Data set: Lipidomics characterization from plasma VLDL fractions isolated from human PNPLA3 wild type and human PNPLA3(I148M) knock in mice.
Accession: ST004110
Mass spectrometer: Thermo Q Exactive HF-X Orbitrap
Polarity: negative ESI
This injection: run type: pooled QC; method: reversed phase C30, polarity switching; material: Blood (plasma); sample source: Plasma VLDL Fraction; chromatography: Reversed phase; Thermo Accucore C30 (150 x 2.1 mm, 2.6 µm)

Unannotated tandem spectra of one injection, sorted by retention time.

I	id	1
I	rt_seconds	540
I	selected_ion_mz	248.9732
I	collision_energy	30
Ion m/z | intensity
--- | ---
248.9434 | 0.006
248.9487 | 0.005
248.9731 | 1.000
248.9973 | 0.005
249.0040 | 0.008
249.0456 | 0.005

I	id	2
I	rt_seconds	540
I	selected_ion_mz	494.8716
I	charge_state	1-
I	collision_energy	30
Ion m/z | intensity
--- | ---
59.0129 | 0.297
117.9912 | 0.211
214.8135 | 1.000
270.8165 | 0.217
388.2105 | 0.205
428.9908 | 0.227
481.4472 | 0.234

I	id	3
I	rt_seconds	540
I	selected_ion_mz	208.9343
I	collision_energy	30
Ion m/z | intensity
--- | ---
96.1172 | 0.915
112.9847 | 0.978
128.8753 | 1.000
132.1160 | 0.929

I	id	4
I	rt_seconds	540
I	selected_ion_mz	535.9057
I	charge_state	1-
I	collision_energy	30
Ion m/z | intensity
--- | ---
50.9044 | 0.264
61.9873 | 1.000
94.0060 | 0.359
135.0080 | 0.268
162.1321 | 0.290
231.8003 | 0.287
256.2769 | 0.296

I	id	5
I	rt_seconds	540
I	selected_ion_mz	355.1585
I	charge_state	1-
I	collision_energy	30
Ion m/z | intensity
--- | ---
55.9092 | 0.188
58.8926 | 0.161
78.0914 | 0.206
99.9245 | 0.430
110.0403 | 0.195
115.9196 | 0.206
116.9273 | 0.880
118.1131 | 0.174
136.8549 | 0.192
150.1516 | 0.193
203.7967 | 0.209
241.2126 | 0.220
318.1465 | 0.196
355.1586 | 1.000

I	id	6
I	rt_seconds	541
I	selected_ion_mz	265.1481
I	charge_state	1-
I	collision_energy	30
Ion m/z | intensity
--- | ---
77.8738 | 0.045
96.9590 | 0.120
126.0205 | 0.048
166.9306 | 0.042
206.8924 | 0.043
241.8374 | 0.043
265.1480 | 1.000

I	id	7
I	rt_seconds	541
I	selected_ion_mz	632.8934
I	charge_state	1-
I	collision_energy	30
Ion m/z | intensity
--- | ---
67.9343 | 0.098
100.9326 | 0.419
115.9198 | 0.365
118.9193 | 0.116
141.0190 | 0.111
158.9750 | 0.229
162.1615 | 0.113
210.2026 | 0.650
210.2153 | 1.000
213.0185 | 0.101
256.8439 | 0.110
390.6890 | 0.119
391.8452 | 0.095
504.4975 | 0.108

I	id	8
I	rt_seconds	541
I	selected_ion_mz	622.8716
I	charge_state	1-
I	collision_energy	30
Ion m/z | intensity
--- | ---
245.9890 | 0.818
292.0894 | 1.000
293.1264 | 0.914
320.8231 | 0.857
353.3349 | 0.989
436.8925 | 0.922
525.5158 | 0.936
572.7250 | 0.976

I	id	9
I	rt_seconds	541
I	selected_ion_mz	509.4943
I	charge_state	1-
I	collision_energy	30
Ion m/z | intensity
--- | ---
59.0127 | 1.000
61.9817 | 0.416
63.9932 | 0.405
78.0483 | 0.417
91.0210 | 0.788
152.8430 | 0.480
199.9089 | 0.391
347.0427 | 0.403
401.3097 | 0.456
509.4961 | 0.928

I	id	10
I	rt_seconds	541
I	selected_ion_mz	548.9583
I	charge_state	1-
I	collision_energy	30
Ion m/z | intensity
--- | ---
63.0036 | 0.821
153.0174 | 0.926
224.2279 | 0.877
300.0931 | 1.000
309.3832 | 0.914
483.8982 | 0.949
498.6900 | 0.887

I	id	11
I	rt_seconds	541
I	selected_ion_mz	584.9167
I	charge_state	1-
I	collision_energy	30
Ion m/z | intensity
--- | ---
53.9825 | 0.722
58.0433 | 0.819
59.9790 | 0.738
85.9417 | 0.908
147.9952 | 0.786
155.0530 | 0.738
167.1139 | 0.876
190.8111 | 0.750
218.2069 | 0.729
278.1477 | 0.744
298.9552 | 0.798
307.7966 | 1.000
360.4035 | 0.813
439.0571 | 0.865
560.5359 | 0.935
578.2256 | 0.958

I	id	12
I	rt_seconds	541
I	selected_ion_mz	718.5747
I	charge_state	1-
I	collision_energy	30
Ion m/z | intensity
--- | ---
50.0114 | 0.087
61.9873 | 1.000
65.0857 | 0.096
93.9678 | 0.099
136.1615 | 0.101
141.0564 | 0.111
214.2090 | 0.492
333.7609 | 0.107
384.8983 | 0.104
659.2335 | 0.105

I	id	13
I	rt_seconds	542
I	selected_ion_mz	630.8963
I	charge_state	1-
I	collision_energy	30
Ion m/z | intensity
--- | ---
62.9118 | 0.130
77.0039 | 0.142
80.0276 | 0.122
82.0450 | 0.136
82.0486 | 0.141
100.9326 | 0.182
115.9198 | 0.238
158.9749 | 0.270
200.0925 | 0.141
210.7580 | 1.000
210.7707 | 0.826
213.0532 | 0.161
248.8127 | 0.141
406.4253 | 0.146
460.8456 | 0.146
463.2776 | 0.152
511.3987 | 0.161

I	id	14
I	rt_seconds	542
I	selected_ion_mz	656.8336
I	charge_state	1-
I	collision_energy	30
Ion m/z | intensity
--- | ---
50.0176 | 0.559
51.0518 | 0.553
63.8908 | 0.552
69.0621 | 0.553
115.9198 | 1.000
116.0565 | 0.547
149.9142 | 0.679
158.9746 | 0.688
253.9509 | 0.632

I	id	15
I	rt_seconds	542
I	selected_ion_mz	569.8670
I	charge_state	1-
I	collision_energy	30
Ion m/z | intensity
--- | ---
51.1355 | 0.236
51.1718 | 0.224
55.0659 | 0.286
56.3536 | 0.254
61.9872 | 0.733
63.6951 | 0.241
94.1924 | 0.276
94.6848 | 0.261
183.3034 | 0.290
210.3404 | 0.618
210.3607 | 0.980
213.7081 | 0.261
302.5914 | 1.000
302.6116 | 0.625

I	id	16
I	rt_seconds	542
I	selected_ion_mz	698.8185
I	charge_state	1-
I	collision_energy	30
Ion m/z | intensity
--- | ---
56.0211 | 0.437
61.9872 | 0.727
69.9049 | 0.458
76.9286 | 0.430
100.9326 | 1.000
101.0280 | 0.399
115.9197 | 0.804
158.9749 | 0.649
168.9128 | 0.465
176.1634 | 0.446
195.0406 | 0.532
223.0617 | 0.527
266.8648 | 0.463
269.1248 | 0.443
321.3104 | 0.431
443.8766 | 0.600
448.3960 | 0.429
613.4297 | 0.473

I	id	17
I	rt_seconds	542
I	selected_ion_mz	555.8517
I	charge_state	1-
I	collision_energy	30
Ion m/z | intensity
--- | ---
61.9872 | 1.000
167.2045 | 0.430
186.9877 | 0.468
226.2449 | 0.520
258.2743 | 0.474
258.3139 | 0.483
293.2068 | 0.446
341.3660 | 0.467
353.0119 | 0.502
422.1714 | 0.444
432.8121 | 0.517

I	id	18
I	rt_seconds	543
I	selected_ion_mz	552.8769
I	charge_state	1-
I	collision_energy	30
Ion m/z | intensity
--- | ---
53.0468 | 0.144
110.8597 | 0.147
123.0521 | 0.161
158.9370 | 0.178
187.8945 | 0.149
206.9530 | 0.154
207.9573 | 0.176
211.1578 | 1.000
211.1707 | 0.550
264.2053 | 0.162
528.4454 | 0.172

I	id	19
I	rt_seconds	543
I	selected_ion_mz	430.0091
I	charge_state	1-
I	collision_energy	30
Ion m/z | intensity
--- | ---
51.9834 | 0.120
128.0091 | 1.000
143.8263 | 0.132
184.0110 | 0.140
193.7667 | 0.120
279.0095 | 0.246
312.9823 | 0.123
319.1535 | 0.122
412.1200 | 0.134

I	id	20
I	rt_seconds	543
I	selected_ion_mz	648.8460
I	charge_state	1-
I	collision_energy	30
Ion m/z | intensity
--- | ---
100.9325 | 0.924
109.1073 | 0.442
115.9197 | 1.000
154.8082 | 0.402
158.9745 | 0.619
251.2753 | 0.402
338.8615 | 0.392
381.2281 | 0.392
385.4448 | 0.411
544.2734 | 0.369

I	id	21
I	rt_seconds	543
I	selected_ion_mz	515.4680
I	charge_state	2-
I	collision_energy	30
Ion m/z | intensity
--- | ---
73.0530 | 0.194
75.3656 | 0.199
85.2419 | 0.250
118.0420 | 0.204
118.5900 | 0.333
134.6903 | 0.217
162.1431 | 0.226
180.5711 | 0.245
214.5345 | 1.000
237.1614 | 0.295
299.0855 | 0.223
302.6006 | 0.337
353.2409 | 0.220
465.6102 | 0.245
535.6053 | 0.242
545.2829 | 0.263

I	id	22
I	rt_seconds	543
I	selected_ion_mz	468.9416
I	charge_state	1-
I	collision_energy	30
Ion m/z | intensity
--- | ---
71.0547 | 0.825
102.0903 | 0.742
121.0578 | 0.764
171.9816 | 0.738
196.8004 | 0.774
211.1666 | 0.757
249.9766 | 1.000
301.3706 | 0.833
337.9295 | 0.953

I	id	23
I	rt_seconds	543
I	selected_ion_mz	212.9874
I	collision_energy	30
Ion m/z | intensity
--- | ---
61.9873 | 0.038
112.9845 | 0.127
118.9232 | 0.364
128.0092 | 1.000
131.0708 | 0.035
162.1583 | 0.039
162.1656 | 0.043
166.9930 | 0.070
168.9886 | 0.376
194.8530 | 0.036
203.1032 | 0.037
204.2360 | 0.039
207.0230 | 0.035

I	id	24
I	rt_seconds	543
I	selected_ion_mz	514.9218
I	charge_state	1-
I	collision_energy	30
Ion m/z | intensity
--- | ---
51.6243 | 0.194
58.3602 | 0.224
71.8012 | 0.212
77.6209 | 0.213
82.5557 | 0.278
112.5160 | 0.197
129.4726 | 0.244
170.1049 | 0.247
199.4974 | 0.224
214.5382 | 1.000
302.6068 | 0.283

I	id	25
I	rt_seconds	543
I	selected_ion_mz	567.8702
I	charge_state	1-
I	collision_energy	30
Ion m/z | intensity
--- | ---
61.9872 | 0.390
64.8942 | 0.125
69.8881 | 0.126
91.0210 | 0.143
165.1366 | 0.132
211.1700 | 0.526
211.1818 | 1.000
211.1981 | 0.159
266.9622 | 0.146
354.3536 | 0.138
381.2358 | 0.140
463.8187 | 0.162
478.7372 | 0.155
481.3363 | 0.150

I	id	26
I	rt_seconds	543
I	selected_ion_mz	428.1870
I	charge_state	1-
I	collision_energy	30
Ion m/z | intensity
--- | ---
59.0248 | 0.853
62.9067 | 0.806
79.0736 | 0.898
97.1030 | 0.872
279.0995 | 0.930
295.3414 | 1.000

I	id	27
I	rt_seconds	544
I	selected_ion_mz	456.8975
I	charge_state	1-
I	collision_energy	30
Ion m/z | intensity
--- | ---
79.9681 | 0.776
137.0806 | 0.931
270.9962 | 0.814
275.9105 | 0.857
368.4415 | 1.000

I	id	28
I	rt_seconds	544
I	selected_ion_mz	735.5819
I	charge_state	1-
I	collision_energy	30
Ion m/z | intensity
--- | ---
56.9014 | 0.200
66.8882 | 0.214
143.9564 | 0.210
162.1906 | 0.231
169.0907 | 0.225
191.2244 | 0.206
198.8569 | 0.203
214.8441 | 1.000
288.0196 | 0.228
297.3655 | 0.216
420.0850 | 0.251
477.7954 | 0.229
491.9510 | 0.245
495.5214 | 0.234
524.4861 | 0.247
575.1708 | 0.225
591.4548 | 0.205
709.0616 | 0.220

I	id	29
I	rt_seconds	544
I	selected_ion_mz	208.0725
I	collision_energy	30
Ion m/z | intensity
--- | ---
61.9874 | 0.087
126.0215 | 0.105
128.9138 | 0.083
132.9204 | 0.073
144.9505 | 0.095
155.1139 | 0.085
160.0661 | 0.099
166.0613 | 1.000
208.0724 | 0.162

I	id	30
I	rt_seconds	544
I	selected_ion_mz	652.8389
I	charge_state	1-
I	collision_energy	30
Ion m/z | intensity
--- | ---
61.9909 | 0.188
100.9325 | 0.598
115.9196 | 1.000
158.9748 | 0.528
165.9607 | 0.177
274.1651 | 0.159
362.3201 | 0.191
438.9990 | 0.193
444.1584 | 0.162

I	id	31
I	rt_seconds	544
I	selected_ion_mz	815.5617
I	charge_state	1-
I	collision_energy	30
Ion m/z | intensity
--- | ---
60.0222 | 0.230
100.9325 | 0.772
115.9199 | 1.000
135.1182 | 0.195
150.0538 | 0.221
158.9748 | 0.814
191.9930 | 0.255
203.1123 | 0.233
440.9147 | 0.241

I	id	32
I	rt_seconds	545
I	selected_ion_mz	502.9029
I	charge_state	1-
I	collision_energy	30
Ion m/z | intensity
--- | ---
56.0734 | 0.096
136.0505 | 0.116
170.8456 | 0.133
212.1131 | 1.000
236.1226 | 0.126
283.0537 | 0.116

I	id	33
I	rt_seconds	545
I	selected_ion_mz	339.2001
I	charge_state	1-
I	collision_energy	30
Ion m/z | intensity
--- | ---
78.9789 | 0.040
103.0827 | 0.034
113.8769 | 0.034
164.8060 | 0.038
212.8035 | 0.279
280.1344 | 0.039
339.1999 | 1.000

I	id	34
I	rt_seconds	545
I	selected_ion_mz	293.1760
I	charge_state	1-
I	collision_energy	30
Ion m/z | intensity
--- | ---
94.0625 | 0.149
160.0103 | 0.146
193.1588 | 0.197
220.1469 | 0.283
221.1540 | 0.973
236.1050 | 1.000
274.8810 | 0.518
293.1791 | 0.567

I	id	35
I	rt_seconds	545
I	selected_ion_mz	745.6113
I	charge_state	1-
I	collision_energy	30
Ion m/z | intensity
--- | ---
77.0683 | 0.696
77.9875 | 0.684
80.9435 | 0.712
122.8352 | 0.691
155.8728 | 0.700
170.0343 | 0.792
171.0162 | 0.721
201.0364 | 0.728
381.9866 | 0.711
395.9957 | 0.688
485.0013 | 0.930
602.3928 | 1.000
674.9085 | 0.855

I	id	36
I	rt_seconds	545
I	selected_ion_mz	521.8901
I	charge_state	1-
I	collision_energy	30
Ion m/z | intensity
--- | ---
58.3350 | 0.232
61.9872 | 0.837
66.1723 | 0.217
96.5751 | 0.229
165.6758 | 0.225
214.5325 | 1.000
220.4713 | 0.281
343.4297 | 0.250
365.2409 | 0.225

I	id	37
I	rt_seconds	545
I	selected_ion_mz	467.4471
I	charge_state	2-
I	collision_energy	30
Ion m/z | intensity
--- | ---
78.8058 | 0.072
87.0441 | 0.136
98.6393 | 0.072
114.9481 | 0.065
156.6183 | 0.065
161.6489 | 0.072
163.7659 | 0.066
184.9713 | 0.074
200.5641 | 0.075
210.5746 | 1.000
291.9257 | 0.066
302.5946 | 0.261
373.1544 | 0.067
381.2944 | 0.071
423.4205 | 0.223
437.4360 | 0.139
463.3613 | 0.073
467.4459 | 0.891
492.0359 | 0.078
887.8706 | 0.074

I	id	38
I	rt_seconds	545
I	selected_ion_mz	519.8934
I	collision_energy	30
Ion m/z | intensity
--- | ---
61.9872 | 0.987
128.0613 | 0.164
167.9918 | 0.154
191.0092 | 0.131
212.8848 | 0.202
212.8965 | 1.000
243.1576 | 0.162
481.7540 | 0.151
498.3351 | 0.175

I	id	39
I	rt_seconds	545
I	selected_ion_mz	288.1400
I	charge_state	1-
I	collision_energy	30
Ion m/z | intensity
--- | ---
53.9023 | 0.073
162.1800 | 0.107
210.7544 | 1.000
230.0972 | 0.088
245.0847 | 0.824
259.9209 | 0.075

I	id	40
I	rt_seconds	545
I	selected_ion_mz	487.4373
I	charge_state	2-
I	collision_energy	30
Ion m/z | intensity
--- | ---
69.4988 | 0.197
82.9159 | 0.233
92.2724 | 0.219
96.9885 | 0.219
125.8368 | 0.207
214.5346 | 1.000
238.1852 | 0.207
244.6138 | 0.216
302.6022 | 0.290
419.5760 | 0.261
500.1711 | 0.286
605.3718 | 0.237
731.4002 | 0.263
752.7292 | 0.253
803.6556 | 0.281
805.3935 | 0.228
880.7151 | 0.242

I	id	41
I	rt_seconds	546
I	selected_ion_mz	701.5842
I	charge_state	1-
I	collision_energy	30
Ion m/z | intensity
--- | ---
59.9399 | 0.781
165.0466 | 0.871
184.1974 | 0.796
204.8228 | 0.889
276.2217 | 0.864
302.0010 | 1.000
627.0933 | 0.900

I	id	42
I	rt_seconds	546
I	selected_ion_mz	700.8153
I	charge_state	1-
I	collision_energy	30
Ion m/z | intensity
--- | ---
100.9324 | 1.000
115.9197 | 0.961
151.9325 | 0.432
158.9745 | 0.919
162.1710 | 0.442
206.7754 | 0.425
224.1176 | 0.414
239.2883 | 0.410
291.0270 | 0.570
475.0303 | 0.498
503.7698 | 0.564

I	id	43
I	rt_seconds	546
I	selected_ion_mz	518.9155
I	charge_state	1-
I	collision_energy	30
Ion m/z | intensity
--- | ---
70.9440 | 0.064
74.0338 | 0.057
97.8801 | 0.055
121.1245 | 0.055
201.8603 | 0.063
210.1962 | 1.000
246.0743 | 0.065
385.2390 | 0.052
482.3163 | 0.061

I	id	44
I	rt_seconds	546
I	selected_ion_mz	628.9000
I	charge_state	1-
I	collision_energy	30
Ion m/z | intensity
--- | ---
52.0404 | 0.703
100.9327 | 0.786
115.9196 | 0.799
171.2009 | 0.747
182.1877 | 0.773
228.9797 | 0.781
242.2095 | 0.861
267.8739 | 0.725
357.0730 | 0.839
402.0439 | 0.883
422.7169 | 0.734
431.1594 | 0.761
466.9752 | 1.000
526.7526 | 0.797
529.6611 | 0.962

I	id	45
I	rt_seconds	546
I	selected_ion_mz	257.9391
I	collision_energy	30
Ion m/z | intensity
--- | ---
98.1103 | 0.025
128.0088 | 0.043
130.9096 | 0.025
169.2022 | 0.025
250.1681 | 0.027
257.9389 | 1.000

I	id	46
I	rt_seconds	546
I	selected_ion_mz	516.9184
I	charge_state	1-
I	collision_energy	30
Ion m/z | intensity
--- | ---
70.9091 | 0.886
95.9190 | 0.806
110.8929 | 0.731
120.9205 | 0.820
126.0355 | 0.936
328.3208 | 0.819
442.0411 | 0.969
511.4736 | 1.000

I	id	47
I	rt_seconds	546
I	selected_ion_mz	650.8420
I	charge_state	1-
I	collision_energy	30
Ion m/z | intensity
--- | ---
92.9888 | 0.198
100.9325 | 0.331
115.9198 | 1.000
122.9223 | 0.206
133.0314 | 0.199
158.9747 | 0.719
196.2001 | 0.217
224.0698 | 0.223
307.3468 | 0.223
355.9283 | 0.205

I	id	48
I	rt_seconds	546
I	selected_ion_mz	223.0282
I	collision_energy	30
Ion m/z | intensity
--- | ---
54.9566 | 0.038
79.0393 | 0.036
94.1281 | 0.036
162.8923 | 0.052
210.2544 | 0.086
210.2638 | 0.632
223.0281 | 1.000

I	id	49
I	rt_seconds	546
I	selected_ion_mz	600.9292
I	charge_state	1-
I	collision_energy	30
Ion m/z | intensity
--- | ---
85.0599 | 0.062
109.0308 | 0.060
198.8026 | 0.070
210.2688 | 1.000
214.9548 | 0.069
275.2700 | 0.065
393.3439 | 0.067
404.1791 | 0.071
413.3352 | 0.067
484.3307 | 0.069

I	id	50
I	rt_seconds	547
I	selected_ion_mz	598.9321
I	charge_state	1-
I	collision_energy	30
Ion m/z | intensity
--- | ---
68.9573 | 0.858
73.0114 | 0.798
113.1116 | 0.766
118.0962 | 0.879
134.9536 | 0.834
142.0329 | 0.784
355.0048 | 1.000
540.3220 | 0.848

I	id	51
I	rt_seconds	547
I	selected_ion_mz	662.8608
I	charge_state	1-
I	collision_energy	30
Ion m/z | intensity
--- | ---
54.9888 | 0.522
64.0383 | 0.569
65.0271 | 0.567
100.9326 | 0.658
115.9200 | 1.000
197.8513 | 0.620
357.3477 | 0.645
428.7478 | 0.607
603.9435 | 0.658

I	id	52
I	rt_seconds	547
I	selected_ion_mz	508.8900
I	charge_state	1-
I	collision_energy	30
Ion m/z | intensity
--- | ---
56.9542 | 0.543
59.0128 | 1.000
134.1263 | 0.601
225.2514 | 0.597
247.9726 | 0.708

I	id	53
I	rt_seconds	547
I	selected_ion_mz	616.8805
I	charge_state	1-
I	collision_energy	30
Ion m/z | intensity
--- | ---
65.9899 | 0.217
88.0011 | 0.209
100.9327 | 0.253
115.9196 | 1.000
158.9746 | 0.646
201.8379 | 0.235
213.1942 | 0.223
314.1456 | 0.225
381.3116 | 0.290
520.1800 | 0.278
531.3137 | 0.277

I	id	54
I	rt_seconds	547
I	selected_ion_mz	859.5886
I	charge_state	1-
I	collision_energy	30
Ion m/z | intensity
--- | ---
100.9324 | 0.568
115.9197 | 1.000
158.9748 | 0.845
243.2407 | 0.129
488.3655 | 0.130
514.8803 | 0.120
701.5891 | 0.117
854.0728 | 0.122

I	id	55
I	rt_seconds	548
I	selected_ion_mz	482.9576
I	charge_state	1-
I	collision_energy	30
Ion m/z | intensity
--- | ---
74.9491 | 0.765
77.8967 | 0.847
392.1455 | 1.000
405.4847 | 0.944

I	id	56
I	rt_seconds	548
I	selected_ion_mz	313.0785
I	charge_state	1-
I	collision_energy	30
Ion m/z | intensity
--- | ---
91.0210 | 1.000
94.0516 | 0.143
117.0040 | 0.168
224.0654 | 0.166
291.9815 | 0.161
305.1669 | 0.151

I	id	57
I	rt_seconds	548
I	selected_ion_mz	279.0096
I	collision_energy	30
Ion m/z | intensity
--- | ---
50.0185 | 0.058
62.0500 | 0.057
70.8877 | 0.061
99.9368 | 0.056
112.9289 | 0.061
128.0092 | 1.000
130.9910 | 0.064
148.0897 | 0.072
152.0825 | 0.060

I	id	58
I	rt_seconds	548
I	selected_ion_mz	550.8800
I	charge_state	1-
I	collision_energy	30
Ion m/z | intensity
--- | ---
209.9972 | 0.783
223.1802 | 0.806
381.8346 | 0.867
452.1959 | 1.000
506.3624 | 0.855

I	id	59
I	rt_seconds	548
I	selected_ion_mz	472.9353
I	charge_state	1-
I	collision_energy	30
Ion m/z | intensity
--- | ---
52.0342 | 0.687
66.0421 | 0.555
77.9645 | 0.625
114.0362 | 0.583
138.8719 | 0.658
161.0672 | 0.780
162.1739 | 1.000
212.8268 | 0.732
387.3410 | 0.679

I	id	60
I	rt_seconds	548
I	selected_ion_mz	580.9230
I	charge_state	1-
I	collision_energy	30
Ion m/z | intensity
--- | ---
80.8839 | 0.755
124.1413 | 0.895
194.9488 | 0.782
198.1650 | 0.869
291.0220 | 0.833
318.0469 | 1.000
399.4107 | 0.762
455.4693 | 0.830

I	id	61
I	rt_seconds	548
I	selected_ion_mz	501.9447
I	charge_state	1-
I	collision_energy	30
Ion m/z | intensity
--- | ---
61.9872 | 1.000
66.0839 | 0.284
96.1008 | 0.194
99.0694 | 0.250
139.8957 | 0.235
217.2725 | 0.229
243.1761 | 0.222
273.3047 | 0.219
339.0324 | 0.249
446.7532 | 0.229
472.1968 | 0.250
498.5034 | 0.252

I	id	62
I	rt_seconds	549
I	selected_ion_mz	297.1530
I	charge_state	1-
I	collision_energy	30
Ion m/z | intensity
--- | ---
70.0992 | 0.016
198.7966 | 0.020
290.7665 | 0.017
297.1529 | 1.000

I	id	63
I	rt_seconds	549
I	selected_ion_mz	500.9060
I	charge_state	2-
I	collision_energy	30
Ion m/z | intensity
--- | ---
92.6661 | 0.080
120.8152 | 0.089
129.6884 | 0.081
133.2062 | 0.096
166.1635 | 0.081
182.5995 | 0.084
199.5252 | 0.085
201.1143 | 0.075
210.4839 | 0.127
210.5029 | 1.000
302.5912 | 0.245
367.5349 | 0.088
411.2313 | 0.093
425.7652 | 0.088
563.8893 | 0.099
570.9593 | 0.094
604.0157 | 0.096
735.2201 | 0.091
998.9581 | 0.093
